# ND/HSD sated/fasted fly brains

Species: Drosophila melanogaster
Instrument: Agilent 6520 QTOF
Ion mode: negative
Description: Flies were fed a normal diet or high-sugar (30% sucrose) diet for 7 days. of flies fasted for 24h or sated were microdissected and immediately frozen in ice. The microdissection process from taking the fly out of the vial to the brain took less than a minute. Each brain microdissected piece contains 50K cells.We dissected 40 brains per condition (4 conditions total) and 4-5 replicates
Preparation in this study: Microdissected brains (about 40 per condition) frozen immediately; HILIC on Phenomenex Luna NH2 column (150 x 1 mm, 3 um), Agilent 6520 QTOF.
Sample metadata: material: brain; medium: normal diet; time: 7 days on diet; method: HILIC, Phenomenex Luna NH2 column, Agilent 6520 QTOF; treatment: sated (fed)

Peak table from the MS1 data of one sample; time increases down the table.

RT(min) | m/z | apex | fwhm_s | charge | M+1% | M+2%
8.86 | 138.940 | 8.2e2 | 48 | - | - | -
8.86 | 254.958 | 7.3e2 | 19 | - | - | -
8.90 | 171.006 | 1.7e3 | 29 | - | - | -
8.90 | 485.294 | 1.5e3 | 10 | - | - | -
8.90 | 585.336 | 1.5e3 | 11 | 1 | 38 | -
8.90 | 270.880 | 1.0e3 | 49 | - | - | -
8.90 | 177.037 | 1.0e3 | 10 | - | - | -
8.90 | 190.048 | 7.7e2 | 8 | - | - | -
8.91 | 137.023 | 9.8e2 | 12 | - | - | -
8.91 | 234.113 | 8.4e2 | 9 | - | - | -
8.93 | 352.082 | 9.6e2 | 15 | - | - | -
8.93 | 600.325 | 8.4e2 | 9 | - | - | -
8.95 | 188.985 | 7.4e2 | 9 | - | - | -
8.96 | 329.191 | 2.9e3 | 11 | - | - | -
8.96 | 336.896 | 1.1e3 | 19 | - | - | -
8.98 | 210.913 | 1.4e3 | 16 | - | - | -
9.00 | 141.016 | 2.2e3 | 106 | - | - | -
9.00 | 132.936 | 1.3e3 | 52 | - | - | -
9.00 | 281.250 | 9.7e2 | 6 | - | - | -
9.01 | 176.982 | 1.4e3 | 42 | - | - | -
9.03 | 277.149 | 8.5e2 | 29 | - | - | -
9.05 | 318.098 | 1.2e3 | 16 | - | - | -
9.06 | 265.043 | 8.5e2 | 17 | - | - | -
9.08 | 617.271 | 1.0e3 | 13 | - | - | -
9.08 | 285.047 | 7.9e2 | 7 | - | - | -
9.11 | 342.107 | 1.2e3 | 12 | - | - | -
9.11 | 132.933 | 9.5e2 | 10 | - | - | -
9.11 | 256.233 | 7.4e2 | 19 | - | - | -
9.13 | 378.096 | 9.1e2 | 12 | - | - | -
9.13 | 258.013 | 8.6e2 | 13 | - | - | -
9.13 | 200.125 | 7.7e2 | 13 | - | - | -
9.15 | 566.156 | 9.5e2 | 17 | - | - | -
9.15 | 253.999 | 9.3e2 | 8 | - | - | -
9.15 | 292.068 | 7.6e2 | 12 | - | - | -
9.16 | 337.120 | 9.5e2 | 15 | - | - | -
9.18 | 316.112 | 2.0e3 | 14 | - | - | -
9.18 | 459.045 | 7.3e2 | 12 | - | - | -
9.20 | 61.988 | 2.3e3 | 23 | - | - | -
9.20 | 159.026 | 8.5e2 | 20 | - | - | -
9.21 | 772.544 | 2.3e3 | 8 | 1 | 55 | -
9.21 | 171.134 | 1.6e3 | 53 | - | - | -
9.21 | 800.542 | 1.0e3 | 16 | - | - | -
9.21 | 457.049 | 9.9e2 | 26 | - | - | -
9.21 | 155.943 | 8.8e2 | 11 | - | - | -
9.21 | 427.083 | 8.0e2 | 24 | - | - | -
9.21 | 291.097 | 7.6e2 | 20 | - | - | -
9.21 | 317.111 | 7.2e2 | 13 | - | - | -
9.23 | 130.085 | 1.4e3 | 55 | - | - | -
9.23 | 253.996 | 1.4e3 | 37 | - | - | -
9.23 | 523.184 | 1.2e3 | 16 | - | - | -
9.23 | 422.081 | 9.4e2 | 14 | - | - | -
9.25 | 295.996 | 2.5e3 | 16 | - | - | -
9.25 | 203.053 | 1.6e3 | 5 | - | - | -
9.25 | 378.090 | 1.6e3 | 21 | - | - | -
9.25 | 443.062 | 1.2e3 | 15 | - | - | -
9.25 | 261.124 | 1.0e3 | 13 | - | - | -
9.25 | 357.996 | 7.6e2 | 10 | - | - | -
9.25 | 624.130 | 7.2e2 | 34 | - | - | -
9.26 | 379.083 | 2.0e3 | 15 | - | - | -
9.26 | 240.018 | 1.3e3 | 20 | - | - | -
9.26 | 572.294 | 1.2e3 | 11 | - | - | -
9.26 | 244.167 | 1.2e3 | 17 | - | - | -
9.26 | 441.076 | 1.1e3 | 20 | - | - | -
9.26 | 215.032 | 8.7e2 | 16 | - | - | -
9.28 | 263.135 | 2.8e3 | 12 | 1 | 21 | 21
9.28 | 770.530 | 2.1e3 | 12 | 1 | 49 | -
9.28 | 249.030 | 1.1e3 | 10 | - | - | -
9.30 | 989.585 | 1.9e3 | 13 | 1 | 55 | -
9.30 | 385.122 | 1.2e3 | 26 | - | - | -
9.30 | 281.245 | 1.0e3 | 16 | - | - | -
9.30 | 603.146 | 7.5e2 | 11 | - | - | -
9.31 | 129.087 | 9.2e2 | 19 | - | - | -
9.31 | 685.235 | 8.1e2 | 35 | 1 | 38 | -
9.31 | 362.011 | 7.2e2 | 16 | - | - | -
9.33 | 280.022 | 2.9e3 | 16 | - | - | -
9.33 | 824.482 | 2.2e3 | 14 | 1 | 44 | -
9.33 | 775.529 | 1.2e3 | 13 | - | - | -
9.33 | 235.176 | 1.0e3 | 31 | - | - | -
9.33 | 798.526 | 9.9e2 | 13 | 1 | 52 | -
9.33 | 1011.566 | 9.0e2 | 11 | - | - | -
9.35 | 255.226 | 2.8e3 | 9 | - | - | -
9.35 | 276.049 | 1.9e3 | 23 | - | - | -
9.35 | 774.531 | 1.9e3 | 16 | 1 | 53 | -
9.35 | 227.195 | 1.6e3 | 9 | - | - | -
9.35 | 423.077 | 9.2e2 | 13 | - | - | -
9.35 | 417.237 | 7.8e2 | 18 | - | - | -
9.35 | 253.212 | 7.5e2 | 39 | - | - | -
9.35 | 174.053 | 7.4e2 | 5 | - | - | -
9.35 | 155.941 | 7.4e2 | 19 | - | - | -
9.36 | 586.174 | 2.9e3 | 20 | - | - | -
9.36 | 699.492 | 2.2e3 | 14 | 1 | 48 | -
9.36 | 360.126 | 1.8e3 | 28 | - | - | -
9.36 | 822.466 | 1.8e3 | 16 | 1 | 42 | -
9.36 | 134.056 | 1.7e3 | 19 | - | - | -
9.36 | 292.161 | 1.3e3 | 40 | - | - | -
9.36 | 523.180 | 1.2e3 | 15 | - | - | -
9.36 | 173.951 | 1.0e3 | 15 | - | - | -
9.36 | 1005.554 | 1.0e3 | 11 | - | - | -
9.36 | 844.475 | 7.2e2 | 13 | 1 | 71 | -
9.38 | 697.477 | 2.3e3 | 14 | 1 | 52 | -
